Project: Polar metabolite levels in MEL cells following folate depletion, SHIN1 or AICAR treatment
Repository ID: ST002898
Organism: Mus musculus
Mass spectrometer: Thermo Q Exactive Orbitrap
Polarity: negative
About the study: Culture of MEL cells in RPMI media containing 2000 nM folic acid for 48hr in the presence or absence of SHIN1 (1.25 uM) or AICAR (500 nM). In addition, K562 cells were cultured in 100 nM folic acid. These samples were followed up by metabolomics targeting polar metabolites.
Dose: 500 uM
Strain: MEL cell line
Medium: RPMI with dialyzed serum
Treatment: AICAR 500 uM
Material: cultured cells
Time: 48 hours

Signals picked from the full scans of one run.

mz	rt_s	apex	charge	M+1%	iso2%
114.019	855	7.5e5	-	-	-
273.025	855	3.4e5	1	15	-
279.052	855	2.6e5	-	-	-
207.014	855	2.1e5	-	-	-
198.954	855	1.7e5	-	-	-
288.949	855	1.1e5	-	-	-
336.057	855	1.0e5	-	-	-
255.014	856	7.1e4	-	-	-
114.019	858	3.9e5	-	-	-
204.999	859	8.2e4	-	-	-
347.026	861	4.5e5	1	12	3
227.019	864	7.9e4	-	-	-
276.931	868	7.8e4	-	-	-
319.031	871	2.5e5	1	14	-
271.009	873	3.0e5	1	12	-
345.010	877	1.5e5	1	16	-
96.977	884	1.7e5	-	-	-
333.010	884	8.4e4	1	14	-
336.898	884	7.6e4	-	-	-
128.035	886	3.8e5	-	-	-
116.928	887	3.9e5	-	-	-
95.980	887	2.3e5	-	-	-
186.004	890	6.0e5	-	-	-
99.009	893	2.6e5	-	-	-
112.937	893	8.7e4	-	-	-
128.035	905	4.0e5	-	-	-
75.009	905	3.7e5	-	-	-
145.014	905	1.7e5	-	-	-
100.986	910	3.4e5	-	-	-
75.009	911	3.2e5	-	-	-
211.025	916	9.1e4	1	13	-
75.009	917	3.6e5	-	-	-
128.035	917	3.6e5	-	-	-
95.980	917	2.2e5	-	-	-
99.009	920	2.0e5	-	-	-
238.891	923	1.1e5	-	-	-
272.883	925	4.9e5	-	-	-
195.906	925	2.2e5	-	-	-
273.883	925	1.1e5	-	-	-
89.024	928	2.7e5	-	-	-
145.014	929	1.3e5	-	-	-
350.860	929	1.1e5	-	-	-
306.010	929	8.7e4	-	-	-
88.988	931	7.8e4	-	-	-
406.902	934	1.5e5	-	-	-
318.858	934	1.3e5	-	-	-
89.024	935	2.6e5	-	-	-
99.009	935	2.1e5	-	-	-
95.980	935	2.0e5	-	-	-
116.983	935	2.0e5	-	-	-
96.977	935	1.6e5	-	-	-
75.009	944	3.3e5	1	3	-
128.035	946	3.2e5	-	-	-
96.977	946	1.3e5	-	-	-
99.009	947	1.6e5	-	-	-
128.035	953	3.1e5	-	-	-
120.972	955	1.0e5	-	-	-
100.985	956	3.9e5	-	-	-
96.977	964	1.4e5	-	-	-
94.993	968	3.2e5	-	-	-
328.925	968	1.6e5	1	19	-
239.019	971	3.7e5	1	11	-
75.009	971	3.0e5	-	-	-
241.035	973	2.8e5	1	15	-
75.009	976	2.8e5	-	-	-
96.977	977	1.3e5	-	-	-
314.886	980	9.4e4	-	-	-
145.014	983	1.3e5	-	-	-
89.024	985	2.4e5	-	-	-
128.035	992	3.2e5	-	-	-
75.009	994	3.3e5	1	4	-
88.004	994	1.3e5	-	-	-
89.024	995	2.4e5	-	-	-
250.947	995	1.3e5	-	-	-
313.931	997	2.2e5	-	-	-
96.977	997	1.3e5	-	-	-
254.919	1006	8.1e4	-	-	-
95.980	1009	1.8e5	-	-	-
96.977	1010	1.2e5	-	-	-
186.004	1010	9.4e4	-	-	-
99.009	1012	1.7e5	-	-	-
89.024	1019	2.3e5	-	-	-
172.970	1024	1.6e5	-	-	-
94.993	1027	3.8e5	-	-	-
75.009	1027	2.9e5	-	-	-
128.035	1027	2.7e5	-	-	-
154.960	1030	8.3e4	-	-	-
186.004	1033	1.1e5	-	-	-
95.980	1036	2.0e5	-	-	-
122.967	1039	2.5e5	-	-	-
140.978	1039	2.1e5	-	-	-
144.975	1039	1.5e5	-	-	-
146.966	1043	3.7e5	-	-	-
94.993	1049	4.2e5	-	-	-
128.035	1049	3.0e5	-	-	-
120.972	1049	2.0e5	-	-	-
99.009	1049	2.0e5	-	-	-
96.977	1049	1.3e5	-	-	-
75.009	1051	3.0e5	-	-	-
84.009	1051	1.6e5	-	-	-
